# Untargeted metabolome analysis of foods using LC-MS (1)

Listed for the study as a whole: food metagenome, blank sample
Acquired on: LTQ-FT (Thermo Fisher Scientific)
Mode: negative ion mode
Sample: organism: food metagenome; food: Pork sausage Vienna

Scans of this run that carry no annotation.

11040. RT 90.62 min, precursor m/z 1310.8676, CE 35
#1 778.443;100
#2 831.768;76

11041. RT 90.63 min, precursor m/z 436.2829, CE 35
#1 139.965;13
#2 153.030;2
#3 195.957;100
#4 197.051;42
#5 198.023;9
#6 239.246;12
#7 241.272;5
#8 376.340;89
#9 377.380;25
#10 394.349;4

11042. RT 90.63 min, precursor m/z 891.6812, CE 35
#1 297.045;29
#2 436.371;27
#3 437.205;77
#4 447.384;100
#5 523.322;32
#6 569.285;29
#7 640.466;39
#8 831.133;70
#9 855.395;25

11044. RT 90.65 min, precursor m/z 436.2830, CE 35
#1 139.972;8
#2 196.076;100
#3 239.298;26
#4 375.306;81
#5 393.363;4

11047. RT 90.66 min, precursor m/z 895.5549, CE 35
#1 375.377;2
#2 436.373;100
#3 834.289;4

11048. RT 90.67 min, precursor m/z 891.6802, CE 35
#1 369.947;24
#2 437.381;81
#3 523.702;27
#4 593.725;24
#5 742.618;84
#6 755.616;38
#7 819.677;22
#8 845.715;32
#9 853.304;100
#10 855.633;33

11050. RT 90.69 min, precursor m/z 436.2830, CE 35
#1 139.891;7
#2 195.994;100
#3 239.247;25
#4 375.299;79

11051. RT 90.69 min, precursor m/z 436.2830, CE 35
#1 140.024;8
#2 152.932;2
#3 196.003;100
#4 197.017;8
#5 239.217;20
#6 375.319;64
#7 376.371;19
#8 393.351;3

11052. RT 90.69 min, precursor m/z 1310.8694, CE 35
#1 436.289;100

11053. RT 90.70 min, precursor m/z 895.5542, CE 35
#1 375.379;2
#2 436.367;100
#3 834.395;4

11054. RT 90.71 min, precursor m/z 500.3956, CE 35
#1 202.006;29
#2 303.311;49
#3 328.352;34
#4 392.675;32
#5 454.394;100
#6 457.176;46
#7 462.408;26
#8 464.038;58
#9 482.338;30
#10 486.312;41

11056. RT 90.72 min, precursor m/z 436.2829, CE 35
#1 140.003;9
#2 153.005;3
#3 196.014;100
#4 197.068;10
#5 239.252;18
#6 375.320;66
#7 376.266;30
#8 393.322;3

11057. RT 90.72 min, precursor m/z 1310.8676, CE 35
#1 1289.363;100

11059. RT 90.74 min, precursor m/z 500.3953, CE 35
#1 303.164;69
#2 311.349;100
#3 335.187;11
#4 380.270;25
#5 425.178;11
#6 437.388;15
#7 453.960;25
#8 464.311;42
#9 473.757;12
#10 483.373;16

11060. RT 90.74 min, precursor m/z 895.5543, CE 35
#1 375.402;2
#2 436.352;100
#3 834.406;5

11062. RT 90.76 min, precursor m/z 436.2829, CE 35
#1 139.948;8
#2 195.998;100
#3 197.105;7
#4 239.224;20
#5 375.285;69
#6 376.381;23
#7 393.386;3

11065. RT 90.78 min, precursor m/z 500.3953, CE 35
#1 247.874;4
#2 303.260;45
#3 311.344;100
#4 439.701;7
#5 448.291;5
#6 454.026;36
#7 455.464;10
#8 464.151;32
#9 466.015;8
#10 482.425;21

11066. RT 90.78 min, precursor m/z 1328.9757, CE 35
#1 436.250;100
#2 994.492;83

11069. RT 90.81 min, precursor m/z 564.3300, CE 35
#1 504.321;100

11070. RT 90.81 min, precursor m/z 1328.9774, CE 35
#1 436.471;100
#2 448.489;11
#3 561.112;18

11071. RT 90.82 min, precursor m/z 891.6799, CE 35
#1 357.193;37
#2 410.328;81
#3 436.365;93
#4 455.148;24
#5 660.061;24
#6 731.943;55
#7 750.659;38
#8 774.470;59
#9 832.363;63
#10 854.335;100

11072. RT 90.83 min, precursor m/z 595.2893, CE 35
#1 222.989;40
#2 240.995;71
#3 279.332;48
#4 315.165;100
#5 333.135;8
#6 415.442;5
#7 509.379;6
#8 551.099;19
#9 577.321;5
#10 579.209;5

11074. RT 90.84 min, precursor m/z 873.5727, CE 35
#1 436.456;100
#2 437.304;3

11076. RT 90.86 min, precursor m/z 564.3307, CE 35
#1 504.364;100

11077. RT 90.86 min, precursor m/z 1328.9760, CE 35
#1 436.353;100

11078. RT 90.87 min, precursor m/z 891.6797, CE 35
#1 436.704;19
#2 530.607;21
#3 550.224;26
#4 611.100;22
#5 612.465;16
#6 678.265;26
#7 802.854;44
#8 814.664;27
#9 832.533;100
#10 874.346;83

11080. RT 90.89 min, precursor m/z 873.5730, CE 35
#1 436.420;100
#2 437.387;2
#3 686.251;2

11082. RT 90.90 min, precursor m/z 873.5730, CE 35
#1 436.495;100
#2 437.369;40
#3 476.395;3
#4 546.271;3
#5 811.902;4
#6 815.370;28
#7 822.141;8
#8 822.848;9
#9 838.549;7
#10 840.350;6

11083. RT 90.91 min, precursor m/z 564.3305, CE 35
#1 504.381;100

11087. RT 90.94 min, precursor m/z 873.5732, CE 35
#1 381.443;3
#2 393.343;3
#3 436.432;100
#4 543.394;2
#5 607.466;4
#6 647.900;2
#7 763.470;3
#8 809.161;7
#9 812.434;13
#10 813.557;4
